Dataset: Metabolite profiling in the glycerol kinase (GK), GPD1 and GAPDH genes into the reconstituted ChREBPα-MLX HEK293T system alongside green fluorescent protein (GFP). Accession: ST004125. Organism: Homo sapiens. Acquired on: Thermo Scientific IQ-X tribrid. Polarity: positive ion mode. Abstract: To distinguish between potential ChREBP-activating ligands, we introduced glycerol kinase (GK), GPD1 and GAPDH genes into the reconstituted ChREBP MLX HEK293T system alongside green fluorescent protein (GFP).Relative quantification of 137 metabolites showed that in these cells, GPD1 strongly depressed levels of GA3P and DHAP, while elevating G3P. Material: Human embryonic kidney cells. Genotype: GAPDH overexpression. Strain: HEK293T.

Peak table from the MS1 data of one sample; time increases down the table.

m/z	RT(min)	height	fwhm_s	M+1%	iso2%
491.361	2.16	2.4e5	6	-	-
217.064	2.16	2.0e5	5	-	-
172.097	2.16	2.0e5	9	-	-
205.064	2.16	1.6e5	6	-	-
216.123	2.16	1.3e5	8	-	-
281.150	2.16	1.2e5	6	-	-
250.129	2.16	9.9e4	11	-	-
208.097	2.16	8.9e4	8	-	-
110.060	2.16	8.2e4	5	-	-
284.134	2.16	7.5e4	6	-	-
265.112	2.16	6.5e4	12	-	-
240.123	2.16	3.7e4	11	-	-
242.139	2.16	3.6e4	23	-	-
134.081	2.18	6.1e5	5	-	-
190.108	2.18	4.8e5	16	-	-
291.084	2.18	3.3e5	5	-	-
235.118	2.18	3.0e5	9	-	-
176.092	2.18	2.9e5	6	-	-
344.280	2.18	2.8e5	6	-	-
207.124	2.18	2.7e5	42	-	-
162.058	2.18	1.8e5	6	-	-
188.128	2.18	1.8e5	8	-	-
247.111	2.18	1.0e5	9	-	-
344.164	2.18	6.7e4	9	-	-
214.107	2.18	5.1e4	21	-	-
173.129	2.18	4.0e4	8	-	-
215.139	2.21	5.8e5	8	10	-
189.124	2.21	4.9e5	6	-	-
189.053	2.21	4.3e5	5	-	-
139.050	2.21	4.2e5	5	-	-
275.110	2.21	3.9e5	6	-	-
316.187	2.21	3.5e5	6	-	-
233.113	2.21	3.4e5	5	-	-
286.176	2.21	3.1e5	6	-	-
100.022	2.21	3.0e5	5	-	-
121.040	2.21	1.6e5	5	-	-
103.039	2.21	1.5e5	18	-	-
312.192	2.21	1.3e5	8	-	-
226.180	2.21	1.3e5	11	-	-
234.134	2.21	1.3e5	6	-	-
159.082	2.21	1.2e5	6	-	-
316.285	2.21	1.1e5	9	-	-
397.209	2.21	9.0e4	6	-	-
105.001	2.21	8.9e4	5	-	-
239.113	2.21	7.7e4	8	-	-
143.082	2.21	6.9e4	8	-	-
218.139	2.21	4.5e4	6	-	-
195.977	2.21	3.5e4	6	-	-
163.097	2.23	5.6e5	5	-	-
191.092	2.23	4.9e5	5	-	-
460.357	2.23	3.4e5	5	-	-
203.103	2.23	2.9e5	5	-	-
170.081	2.23	2.5e5	6	-	-
242.114	2.23	2.4e5	5	-	-
219.134	2.23	2.3e5	6	-	-
357.214	2.23	1.8e5	5	-	-
470.214	2.23	1.8e5	5	-	-
300.156	2.23	1.7e5	8	-	-
154.086	2.23	1.6e5	12	-	-
161.092	2.23	1.4e5	5	-	-
260.161	2.23	1.4e5	6	-	-
185.092	2.23	1.3e5	6	-	-
241.059	2.23	1.1e5	5	-	-
343.198	2.23	1.1e5	6	-	-
225.085	2.23	9.9e4	5	-	-
366.214	2.23	9.3e4	5	-	-
169.061	2.23	5.5e4	5	-	-
169.097	2.23	4.5e4	53	-	-
230.104	2.23	4.0e4	19	-	-
238.108	2.23	3.9e4	5	-	-
247.167	2.26	4.0e5	11	11	-
288.217	2.26	2.0e5	6	-	-
226.083	2.26	1.5e5	11	26	-
156.102	2.26	1.0e5	8	-	-
250.082	2.26	7.3e4	23	-	-
156.077	2.26	6.7e4	19	-	-
193.064	2.26	6.6e4	9	-	-
125.090	2.26	6.4e4	14	-	-
286.140	2.26	5.5e4	12	-	-
436.230	2.26	5.5e4	11	-	-
125.071	2.31	3.1e5	13	-	-
194.085	2.31	1.3e5	60	-	-
120.102	2.31	7.5e4	71	-	-
132.077	2.31	5.1e4	39	-	-
298.347	2.31	3.7e4	9	-	-
130.098	2.31	3.2e4	24	-	-
122.071	2.34	7.7e4	37	-	-
187.108	2.34	7.3e4	22	-	-
120.066	2.39	2.4e5	33	-	-
176.128	2.39	4.4e4	20	-	-
402.072	2.42	5.3e4	22	-	-
148.023	2.50	1.9e5	17	-	-
105.001	2.50	4.5e4	14	-	-
301.097	2.50	4.4e4	20	-	-
298.077	2.52	5.2e4	19	-	-
123.059	2.55	2.7e5	8	-	-
123.061	2.55	1.5e5	11	-	-
124.052	2.55	1.2e5	11	-	-
80.050	2.55	6.2e4	13	-	-
271.088	2.55	5.8e4	17	-	-
298.113	2.55	5.7e4	13	-	-
128.118	2.55	5.4e4	14	-	-
146.034	2.55	5.3e4	14	-	-
119.082	2.58	4.1e5	40	-	-
273.071	2.58	3.4e5	17	-	-
101.071	2.58	3.2e5	33	-	-
126.103	2.58	1.6e5	9	-	-
123.051	2.58	1.3e5	9	-	-
233.114	2.58	1.1e5	17	-	-
128.082	2.58	1.0e5	20	-	-
87.092	2.58	9.0e4	8	-	-
273.080	2.58	8.2e4	16	-	-
314.092	2.58	7.4e4	22	-	-
111.092	2.58	7.4e4	28	-	-
87.055	2.58	6.9e4	53	-	-
153.114	2.58	6.7e4	9	-	-
97.076	2.58	6.5e4	103	-	-
271.061	2.58	5.6e4	16	-	-
144.077	2.58	5.4e4	41	-	-
271.058	2.58	5.3e4	16	-	-
509.186	2.58	4.9e4	24	-	-
96.044	2.58	4.4e4	56	-	-
142.098	2.58	4.0e4	19	-	-
74.524	2.58	3.9e4	22	-	-
172.072	2.58	3.5e4	28	-	-
146.060	2.58	3.3e4	9	-	-
161.092	2.60	4.2e5	14	7	-
167.082	2.60	1.1e5	23	-	-
150.058	2.60	7.5e4	13	-	-
148.097	2.65	5.6e4	14	-	-
147.077	2.68	3.5e5	11	6	-
197.104	2.68	1.4e5	11	-	-
140.071	2.68	3.5e4	28	-	-
163.097	2.73	2.9e5	17	-	-
114.055	2.73	1.4e5	11	-	-
226.129	2.76	4.4e5	16	-	-
174.076	2.76	4.4e5	37	-	-
189.124	2.76	3.8e5	22	-	-
178.053	2.76	3.7e5	31	4	-
134.027	2.76	3.4e5	26	-	-
191.092	2.76	2.8e5	17	-	-
203.103	2.76	2.8e5	14	-	-
99.055	2.76	2.5e5	69	-	-
316.187	2.76	2.3e5	12	13	-
231.084	2.76	2.3e5	16	-	-
274.140	2.76	2.1e5	9	-	-
219.134	2.76	2.1e5	17	-	-
92.037	2.76	1.6e5	123	-	-
226.180	2.76	1.4e5	19	-	-
312.192	2.76	1.3e5	17	-	-
142.086	2.76	1.3e5	28	-	-
247.058	2.76	1.2e5	16	-	-
250.129	2.76	1.1e5	12	-	-
212.165	2.76	1.0e5	100	-	-
204.087	2.76	1.0e5	16	-	-
156.102	2.76	1.0e5	15	-	-
166.098	2.76	9.7e4	62	-	-
88.022	2.76	8.9e4	34	-	-
300.156	2.76	8.8e4	16	-	-
160.097	2.76	8.6e4	31	-	-
460.357	2.76	8.1e4	14	-	-
126.055	2.76	6.9e4	20	-	-
235.119	2.76	6.6e4	11	-	-
103.039	2.76	6.4e4	14	-	-
219.080	2.76	5.9e4	11	-	-
305.117	2.76	5.7e4	14	-	-
130.050	2.76	4.4e4	17	-	-
247.129	2.76	4.4e4	6	-	-
172.043	2.76	4.3e4	34	-	-
288.085	2.76	4.2e4	8	-	-
302.171	2.76	4.1e4	6	-	-
289.140	2.76	3.8e4	9	-	-
272.111	2.76	3.7e4	11	-	-
352.306	2.76	3.5e4	9	-	-
90.055	2.78	5.1e5	11	-	-
102.128	2.78	3.5e5	67	11	-
202.180	2.78	2.6e5	15	13	-
242.114	2.78	2.2e5	22	-	-
188.092	2.78	1.9e5	12	-	-
357.214	2.78	1.5e5	9	-	-
241.059	2.78	1.5e5	9	-	-
225.085	2.78	1.3e5	9	-	-
158.081	2.78	1.2e5	19	-	-
185.092	2.78	1.1e5	12	-	-
247.111	2.78	9.5e4	8	-	-
100.076	2.78	9.2e4	46	-	-
110.071	2.78	8.4e4	23	-	-
182.048	2.78	7.9e4	17	-	-
296.122	2.78	7.3e4	8	-	-
141.066	2.78	7.2e4	15	-	-
236.095	2.78	6.9e4	12	-	-
217.082	2.78	6.7e4	26	-	-
286.140	2.78	6.5e4	32	-	-
272.161	2.78	6.2e4	28	-	-
312.096	2.78	5.3e4	12	-	-
179.064	2.78	5.1e4	47	-	-
205.064	2.78	4.5e4	15	-	-
227.103	2.78	4.2e4	23	-	-
158.097	2.78	3.3e4	50	-	-
193.002	2.78	3.3e4	38	-	-
